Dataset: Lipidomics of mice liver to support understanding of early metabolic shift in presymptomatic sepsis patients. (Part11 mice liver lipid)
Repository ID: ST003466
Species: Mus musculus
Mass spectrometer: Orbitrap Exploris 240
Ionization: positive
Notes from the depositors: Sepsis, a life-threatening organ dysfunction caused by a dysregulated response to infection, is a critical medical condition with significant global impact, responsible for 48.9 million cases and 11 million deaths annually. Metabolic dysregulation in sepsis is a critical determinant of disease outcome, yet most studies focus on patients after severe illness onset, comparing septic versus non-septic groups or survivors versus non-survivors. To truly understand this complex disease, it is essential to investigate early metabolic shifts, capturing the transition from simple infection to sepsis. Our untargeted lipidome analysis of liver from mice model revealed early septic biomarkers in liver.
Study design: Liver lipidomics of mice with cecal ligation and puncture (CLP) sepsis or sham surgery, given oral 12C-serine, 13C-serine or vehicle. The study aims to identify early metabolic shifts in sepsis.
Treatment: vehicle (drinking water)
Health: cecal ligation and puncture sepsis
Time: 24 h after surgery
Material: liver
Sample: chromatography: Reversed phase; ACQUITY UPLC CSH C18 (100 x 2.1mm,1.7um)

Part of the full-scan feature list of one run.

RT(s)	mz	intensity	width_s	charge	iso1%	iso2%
800	782.955	3.1e5	5	-	-	-
800	1111.323	2.9e5	7	-	-	-
800	754.058	2.9e5	6	-	-	-
800	983.718	2.9e5	7	-	-	-
800	881.262	2.9e5	9	-	-	-
800	636.556	1.4e6	5	1	37	-
800	641.512	1.4e6	4	-	-	-
800	610.540	1.2e6	5	1	50	-
800	795.256	6.4e5	5	3	135	-
800	962.315	5.6e5	3	-	-	-
800	775.574	5.6e5	11	3	99	-
800	756.338	5.0e5	6	-	-	-
800	791.918	5.0e5	5	-	-	-
800	792.027	5.0e5	5	-	-	-
800	790.138	5.0e5	5	-	-	-
800	605.585	4.9e5	3	-	-	-
800	784.579	4.7e5	10	-	-	-
800	868.639	4.6e5	6	-	-	-
800	1198.387	4.5e5	6	-	-	-
800	762.563	4.1e5	7	-	-	-
800	950.907	4.0e5	6	-	-	-
800	814.487	3.9e5	5	-	-	-
800	783.079	3.9e5	6	-	-	-
800	837.739	3.9e5	7	-	-	-
800	791.805	3.8e5	5	3	99	-
800	843.120	3.8e5	6	2	112	-
800	864.640	3.7e5	11	-	-	-
800	839.367	3.6e5	5	-	-	-
800	861.506	3.5e5	8	-	-	-
800	761.006	3.4e5	5	-	-	-
800	813.043	3.4e5	8	-	-	-
800	848.621	3.3e5	4	-	-	-
800	761.227	3.2e5	6	-	-	-
800	812.223	3.2e5	6	-	-	-
800	962.115	2.9e5	5	-	-	-
800	644.598	2.7e5	3	-	-	-
801	848.505	5.6e5	6	-	-	-
801	824.277	5.3e5	3	3	95	-
801	801.473	5.3e5	3	-	-	-
801	798.258	5.1e5	9	-	-	-
801	769.234	4.7e5	7	-	-	-
801	793.585	4.5e5	9	-	-	-
801	765.900	4.4e5	7	-	-	-
801	809.707	4.3e5	5	-	-	-
801	817.483	4.0e5	4	-	-	-
801	780.464	3.9e5	3	-	-	-
801	798.477	3.9e5	7	-	-	-
801	799.922	3.8e5	5	-	-	-
801	798.368	3.7e5	5	3	97	-
801	832.501	3.6e5	6	-	-	-
801	803.260	3.5e5	5	-	-	-
801	814.777	3.0e5	7	-	-	-
801	810.347	3.0e5	5	-	-	-
801	749.553	2.9e5	7	-	-	-
801	916.286	2.7e5	7	-	-	-
801	1198.888	2.4e5	5	-	-	-
802	565.567	1.3e6	6	1	38	-
802	638.656	1.1e6	6	1	39	-
802	835.617	6.0e5	14	-	-	-
802	973.923	5.9e5	5	-	-	-
802	909.240	5.2e5	3	-	-	-
802	857.633	5.2e5	11	-	-	-
802	770.789	4.8e5	5	-	-	-
802	780.685	4.7e5	6	-	-	-
802	812.821	4.7e5	4	-	-	-
802	1212.897	4.4e5	6	-	-	-
802	974.125	4.3e5	4	-	-	-
802	985.732	4.1e5	8	-	-	-
802	985.933	4.1e5	5	-	-	-
802	610.625	4.0e5	5	-	-	-
802	816.156	4.0e5	3	-	-	-
802	908.238	3.8e5	7	-	-	-
802	1227.655	3.8e5	3	-	-	-
802	962.517	3.8e5	9	-	-	-
802	1198.635	3.7e5	7	-	-	-
802	973.723	3.6e5	6	-	-	-
802	986.136	2.7e5	6	-	-	-
802	799.804	2.3e5	3	3	183	-
802	974.326	3.7e5	5	-	-	-
802	791.586	3.0e5	8	2	131	-
802	939.695	3.0e5	4	-	-	-
802	781.912	2.9e5	5	-	-	-
802	844.872	2.8e5	3	-	-	-
803	802.633	1.4e6	5	1	47	-
803	1100.267	1.1e6	6	1	99	100
803	772.584	7.3e5	5	1	64	-
803	834.118	5.9e5	10	-	-	-
803	748.621	5.1e5	5	-	-	-
803	826.609	4.5e5	6	-	-	-
803	759.228	4.5e5	4	-	-	-
803	997.340	4.4e5	4	-	-	-
803	997.141	4.2e5	5	-	-	-
803	863.140	4.1e5	6	-	-	-
803	648.557	3.8e5	3	-	-	-
803	1049.155	3.6e5	4	1	95	74
803	985.531	3.5e5	7	-	-	-
803	833.949	3.4e5	4	-	-	-
803	823.942	3.3e5	5	-	-	-
803	837.497	2.3e5	5	-	-	-
803	814.269	2.2e5	7	-	-	-
803	1111.571	2.2e5	4	-	-	-
803	452.395	2.2e5	12	-	-	-
803	528.410	2.2e5	13	-	-	-
803	1250.284	2.1e5	12	1	112	-
803	762.458	1.9e5	5	-	-	-
803	1164.284	1.9e5	6	-	-	-
804	1134.254	1.1e6	6	1	111	-
804	840.651	8.0e5	5	1	50	-
804	1191.316	6.7e5	5	1	92	53
804	1190.315	5.3e5	6	-	-	-
804	1138.252	5.0e5	5	-	-	-
804	653.512	4.9e5	3	1	46	-
804	1086.249	4.2e5	4	1	102	88
804	1194.222	4.0e5	20	-	-	-
804	1009.153	3.7e5	3	-	-	-
804	997.542	3.3e5	3	-	-	-
804	1270.939	3.0e5	5	-	-	-
804	1256.183	3.0e5	5	2	87	-
804	964.710	2.7e5	5	-	-	-
804	1242.421	2.5e5	7	-	-	-
804	1162.284	2.4e5	3	-	-	-
804	804.592	1.3e6	5	1	56	-
804	780.591	7.3e5	3	1	46	-
804	662.572	6.6e5	5	1	41	-
804	1072.234	6.0e5	5	1	93	99
804	667.528	5.7e5	4	1	37	-
804	1008.747	3.7e5	6	-	-	-
804	1031.965	3.6e5	7	-	-	-
804	683.501	3.3e5	4	-	-	-
804	788.478	3.2e5	4	-	-	-
804	853.302	3.2e5	6	3	106	-
804	804.488	3.1e5	7	-	-	-
804	614.551	3.1e5	4	1	58	-
804	1256.428	2.9e5	5	2	86	-
804	734.267	2.8e5	4	-	-	-
804	523.451	2.4e5	3	-	-	-
804	1076.232	2.3e5	4	-	-	-
804	563.443	1.9e5	3	-	-	-
805	744.206	7.3e5	4	1	71	65
805	1020.558	3.6e5	5	-	-	-
805	1020.358	3.6e5	3	-	-	-
805	1020.759	3.6e5	5	-	-	-
805	1032.365	3.2e5	3	-	-	-
805	1043.574	2.9e5	5	-	-	-
805	863.311	2.8e5	3	-	-	-
805	799.667	2.6e5	4	-	-	-
805	1285.449	2.3e5	7	2	93	-
805	725.831	2.3e5	6	-	-	-
805	1257.182	2.0e5	4	-	-	-
805	750.419	1.7e5	3	-	-	-
805	666.579	1.7e5	3	-	-	-
806	925.271	7.3e5	4	1	78	51
806	924.270	7.0e5	4	-	-	-
806	1195.223	4.4e5	20	1	97	-
806	1043.775	3.7e5	7	-	-	-
806	1043.974	3.3e5	4	-	-	-
806	742.557	2.9e5	7	-	-	-
806	1032.567	2.8e5	3	-	-	-
806	872.647	2.7e5	3	2	66	-
806	649.517	2.6e5	3	-	-	-
806	1271.442	2.2e5	5	-	-	-
806	1300.463	2.1e5	5	-	-	-
806	644.598	2.0e5	3	-	-	-
806	1198.215	1.9e5	6	-	-	-
806	862.638	1.8e5	5	-	-	-
806	1314.717	1.7e5	4	-	-	-
806	1055.383	3.2e5	4	-	-	-
806	1300.210	3.0e5	3	-	-	-
806	1055.182	2.9e5	7	-	-	-
806	1055.583	2.7e5	6	-	-	-
806	282.905	2.6e5	13	-	-	-
806	767.432	1.8e5	4	-	-	-
806	1169.614	1.7e5	3	-	-	-
807	866.664	4.0e5	5	1	47	-
807	1078.600	3.2e5	4	-	-	-
807	1078.802	3.1e5	4	-	-	-
807	882.325	2.9e5	5	2	54	-
807	1067.193	2.9e5	5	-	-	-
807	1066.791	2.6e5	5	-	-	-
807	901.839	2.3e5	5	-	-	-
807	742.414	2.3e5	7	-	-	-
807	1078.198	2.3e5	4	-	-	-
807	910.237	2.3e5	3	-	-	-
807	1285.700	2.2e5	5	-	-	-
807	350.892	2.0e5	10	-	-	-
807	758.854	1.8e5	7	-	-	-
807	278.893	1.7e5	9	-	-	-
807	882.156	1.7e5	5	3	166	-
807	391.284	1.2e5	3	-	-	-
808	774.636	4.9e5	6	1	51	-
808	1101.615	3.3e5	3	-	-	-
808	767.288	3.0e5	4	-	-	-
808	911.345	2.5e5	5	3	90	-
808	1314.973	2.5e5	4	-	-	-
808	891.997	2.3e5	4	3	105	-
808	849.272	2.0e5	6	1	73	-
808	1329.229	1.6e5	5	-	-	-
808	224.956	1.3e5	8	-	-	-
808	1090.208	3.8e5	4	-	-	-
808	1102.017	3.2e5	3	-	-	-
